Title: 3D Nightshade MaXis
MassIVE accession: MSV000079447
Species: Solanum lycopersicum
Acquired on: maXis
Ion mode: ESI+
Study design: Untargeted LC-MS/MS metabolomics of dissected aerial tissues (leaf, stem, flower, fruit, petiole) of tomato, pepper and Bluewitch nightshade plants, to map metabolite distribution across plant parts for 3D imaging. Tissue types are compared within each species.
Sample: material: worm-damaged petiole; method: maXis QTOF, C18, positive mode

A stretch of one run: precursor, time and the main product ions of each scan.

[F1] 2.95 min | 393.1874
[393.1872, 100]
[203.0526, 3]

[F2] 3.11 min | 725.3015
[339.0963, 100]
[371.1216, 94]
[166.0862, 33]
[357.1072, 23]
[504.1732, 22]
[372.1266, 21]
[340.1018, 19]
[536.1993, 18]
[138.0921, 18]
[496.1707, 16]
[460.1844, 15]
[204.0645, 15]
[194.0819, 14]
[460.1498, 13]
[505.1788, 10]
[177.0525, 9]
[207.0681, 9]
[301.1186, 8]
[492.1752, 8]
[319.1308, 8]
[285.0871, 7]
[325.1146, 7]
[317.1103, 7]
[522.1900, 7]
[476.1793, 6]
[661.2462, 6]
[528.1946, 6]
[212.0910, 6]
[313.1179, 6]
[373.1309, 5]
[461.1526, 5]
[259.1044, 5]
[478.1608, 5]
[287.1006, 5]
[506.1846, 5]
[175.0371, 5]

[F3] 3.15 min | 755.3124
[369.1071, 100]
[566.2123, 50]
[368.0987, 37]
[400.1255, 35]
[401.1312, 35]
[370.1084, 24]
[567.2148, 20]
[347.1225, 16]
[315.0948, 13]
[534.1840, 12]
[402.1336, 10]
[568.2115, 7]
[598.2360, 7]
[476.1481, 6]
[242.1007, 6]
[207.0646, 6]
[367.0905, 6]
[220.0952, 5]
[399.1174, 5]
[506.1956, 5]
[538.2225, 4]
[521.2097, 4]
[535.1889, 4]
[224.0889, 4]
[371.1166, 3]
[520.2036, 3]
[341.1111, 3]

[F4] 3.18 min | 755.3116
[566.2114, 100]
[369.1068, 99]
[567.2175, 47]
[401.1316, 40]
[400.1251, 37]
[315.0975, 33]
[368.0973, 31]
[347.1227, 26]
[370.1110, 24]
[534.1865, 19]
[220.0965, 15]
[402.1396, 14]
[520.2079, 14]
[207.0633, 11]
[242.1014, 11]
[598.2382, 11]
[568.2194, 9]
[527.7589, 9]
[367.0896, 9]
[538.2175, 9]
[371.1151, 9]
[535.1888, 8]
[224.0929, 8]
[348.1252, 7]
[476.1454, 7]
[166.0844, 7]
[536.1985, 6]
[204.0656, 6]
[494.1490, 5]
[677.2815, 5]
[655.2385, 5]
[138.0886, 5]
[627.2411, 5]
[120.0821, 5]
[399.1164, 5]
[479.1855, 5]

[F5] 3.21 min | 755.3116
[369.1061, 100]
[566.2122, 68]
[401.1326, 36]
[400.1252, 33]
[368.0989, 27]
[567.2142, 25]
[528.7701, 24]
[347.1207, 22]
[370.1095, 17]
[534.1861, 14]
[529.2715, 14]
[315.0941, 12]
[402.1348, 11]
[209.1535, 7]
[479.1863, 7]
[568.2144, 6]
[535.1856, 5]
[348.1263, 5]
[191.1418, 4]
[166.0855, 4]
[207.0637, 4]
[316.0995, 4]
[145.0506, 4]
[220.0972, 4]
[538.2165, 4]
[138.0902, 3]
[133.1011, 3]
[137.0943, 3]
[598.2361, 3]
[457.2054, 3]
[506.1954, 3]
[526.1808, 3]

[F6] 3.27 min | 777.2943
[423.1142, 100]
[391.0887, 89]
[588.1944, 60]
[589.1995, 45]
[777.2937, 43]
[424.1183, 23]
[392.0910, 23]
[590.2023, 17]
[745.2635, 16]
[369.1023, 16]
[422.1077, 15]
[347.0985, 13]
[479.1895, 10]
[621.2228, 10]
[620.2194, 10]
[556.1675, 9]
[181.0501, 9]
[574.1752, 8]
[167.0695, 7]
[513.1862, 6]
[591.2052, 6]
[425.1194, 5]
[370.1086, 5]
[390.0831, 5]
[713.2444, 5]
[557.1727, 5]
[363.0999, 5]
[548.1724, 5]
[512.1782, 5]
[357.1375, 5]
[393.0963, 5]
[407.0841, 4]
[435.1971, 4]
[303.1328, 4]
[204.0667, 4]
[606.2103, 4]

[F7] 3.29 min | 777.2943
[391.0887, 100]
[423.1153, 91]
[588.1918, 56]
[589.1974, 30]
[777.2930, 30]
[424.1179, 21]
[392.0918, 20]
[369.1047, 19]
[422.1089, 15]
[347.0980, 12]
[620.2173, 11]
[556.1644, 9]
[574.1796, 9]
[590.2026, 8]
[745.2665, 7]
[390.0782, 6]
[557.1746, 6]
[370.1073, 5]
[425.1211, 5]
[393.0995, 5]
[606.2009, 4]
[377.0685, 4]
[479.1884, 4]
[621.2256, 4]
[363.0910, 4]
[713.2423, 3]
[332.0738, 3]
[714.2427, 3]
[591.2035, 3]

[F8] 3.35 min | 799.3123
[411.1512, 100]
[412.1539, 19]
[207.0637, 13]
[379.1220, 9]
[204.0636, 9]
[413.1561, 7]
[177.0532, 5]
[164.0714, 5]
[782.4494, 5]
[185.0421, 4]
[258.0740, 4]
[205.0669, 4]

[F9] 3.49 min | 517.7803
[416.3530, 100]
[417.3556, 27]
[145.0496, 18]
[163.0600, 13]
[255.2102, 9]
[127.0390, 5]
[133.0497, 5]
[97.0289, 5]
[115.0389, 5]
[161.1321, 4]
[418.3586, 4]
[273.2202, 3]
[295.1024, 3]

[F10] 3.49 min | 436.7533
[416.3522, 100]
[417.3548, 29]
[145.0495, 10]
[163.0597, 7]
[418.3582, 5]
[255.2103, 5]
[273.2200, 5]
[127.0387, 4]
[115.0389, 4]
[161.1331, 3]
[97.0282, 3]

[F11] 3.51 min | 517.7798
[416.3524, 100]
[417.3549, 23]
[145.0495, 18]
[163.0599, 12]
[255.2100, 11]
[127.0388, 7]
[115.0390, 6]
[418.3564, 5]
[133.0495, 4]
[295.1013, 4]
[273.2209, 4]
[97.0291, 4]

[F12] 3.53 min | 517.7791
[416.3516, 100]
[417.3544, 23]
[145.0492, 18]
[163.0596, 15]
[255.2104, 8]
[127.0390, 8]
[418.3571, 7]
[115.0390, 7]
[97.0281, 6]
[514.7645, 4]
[133.0495, 4]
[295.1010, 4]
[161.1313, 4]
[273.2202, 4]
[241.0706, 3]

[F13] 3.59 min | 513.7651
[416.3504, 100]
[513.7647, 89]
[145.0473, 16]
[442.2014, 14]
[161.1300, 13]
[417.3537, 13]
[163.0573, 11]
[255.2098, 11]
[127.0421, 10]
[414.3351, 10]
[133.0504, 9]
[442.6977, 7]
[295.1012, 7]
[97.0283, 5]
[505.7533, 5]
[241.0706, 5]

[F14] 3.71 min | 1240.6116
[207.0647, 100]
[1240.6122, 45]
[369.1167, 21]
[255.2100, 16]
[416.3498, 14]
[208.0692, 13]
[175.0391, 10]
[1222.6007, 7]
[273.2212, 7]
[1223.6038, 6]
[126.1272, 5]
[127.0385, 4]
[417.3583, 4]
[398.3377, 4]
[256.2138, 4]
[784.4625, 3]
[370.1221, 3]

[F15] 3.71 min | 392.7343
[207.0647, 100]
[175.0386, 58]
[147.0435, 18]
[161.1326, 13]
[255.2102, 11]
[208.0683, 11]
[273.2191, 10]
[119.0485, 6]
[176.0417, 5]
[147.1165, 4]
[256.2133, 4]
[274.2260, 3]

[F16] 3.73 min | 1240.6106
[207.0643, 100]
[1240.6129, 39]
[369.1181, 26]
[255.2077, 15]
[175.0379, 14]
[416.3488, 14]
[208.0689, 10]
[1222.5980, 8]
[398.3381, 8]
[273.2210, 8]
[784.4617, 7]
[127.0406, 6]
[147.1129, 6]
[785.4760, 5]
[370.1196, 5]
[1238.5786, 5]
[126.1246, 4]

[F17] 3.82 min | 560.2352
[519.2547, 100]
[275.1980, 31]
[293.2098, 24]
[315.1890, 21]
[477.2440, 18]
[459.2323, 14]
[501.2500, 13]
[153.0889, 9]
[276.2027, 8]
[410.1560, 7]
[137.0935, 7]
[205.1210, 7]
[271.0429, 7]
[520.2585, 7]
[493.2063, 6]
[201.1273, 6]
[243.0469, 6]
[191.1452, 6]
[257.1881, 6]
[478.2513, 5]
[494.2118, 5]
[217.1559, 5]
[135.1113, 5]
[121.1006, 5]
[366.1636, 5]
[289.0497, 5]

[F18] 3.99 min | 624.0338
[622.0287, 100]
[540.0056, 14]
[477.9873, 5]
[558.0144, 5]
[455.9865, 3]
[624.0352, 3]
[475.9937, 3]
[415.9696, 3]

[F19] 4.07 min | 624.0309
[622.0281, 100]
[540.0042, 12]
[477.9884, 5]
[558.0175, 4]
[624.0293, 3]
[331.9504, 3]

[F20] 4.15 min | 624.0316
[622.0282, 100]
[540.0043, 15]
[477.9870, 5]
[558.0139, 5]
[475.9896, 5]
[393.9675, 4]

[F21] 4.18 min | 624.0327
[622.0287, 100]
[540.0048, 13]
[477.9880, 7]
[558.0157, 5]
[475.9945, 4]
[393.9692, 3]

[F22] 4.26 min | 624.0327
[622.0284, 100]
[540.0056, 16]
[558.0140, 7]
[477.9866, 6]
[325.1057, 5]
[455.9871, 4]
[393.9700, 4]
[475.9931, 3]
[413.9765, 3]
[624.0314, 3]

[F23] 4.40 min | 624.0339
[622.0292, 100]
[540.0052, 15]
[477.9876, 8]
[558.0152, 6]
[393.9701, 4]
[624.0335, 4]
[455.9868, 3]
[475.9938, 3]

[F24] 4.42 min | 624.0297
[622.0286, 100]
[540.0038, 13]
[477.9881, 7]
[558.0167, 6]
[455.9877, 4]
[475.9907, 4]
[393.9702, 3]

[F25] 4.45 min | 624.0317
[622.0286, 100]
[540.0043, 15]
[477.9868, 6]
[558.0151, 4]
[475.9929, 4]
[624.0313, 3]
[393.9691, 3]

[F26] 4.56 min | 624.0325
[622.0277, 100]
[540.0054, 13]
[477.9874, 6]
[558.0134, 5]
[475.9901, 4]
[455.9853, 4]
[393.9698, 4]
[624.0347, 3]

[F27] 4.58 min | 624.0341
[622.0286, 100]
[540.0059, 14]
[558.0169, 6]
[477.9865, 6]
[455.9853, 4]
[393.9700, 4]
[475.9918, 3]

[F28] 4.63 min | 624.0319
[622.0291, 100]
[540.0051, 13]
[477.9850, 6]
[558.0153, 5]
[393.9689, 4]
[455.9845, 3]
[413.9752, 3]
[475.9922, 3]

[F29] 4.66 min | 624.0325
[622.0281, 100]
[540.0048, 17]
[558.0148, 6]
[477.9884, 6]
[393.9690, 5]
[455.9874, 4]
[475.9890, 4]

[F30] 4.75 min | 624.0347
[622.0294, 100]
[540.0052, 11]
[558.0145, 5]
[455.9854, 4]
[477.9880, 3]
[393.9692, 3]
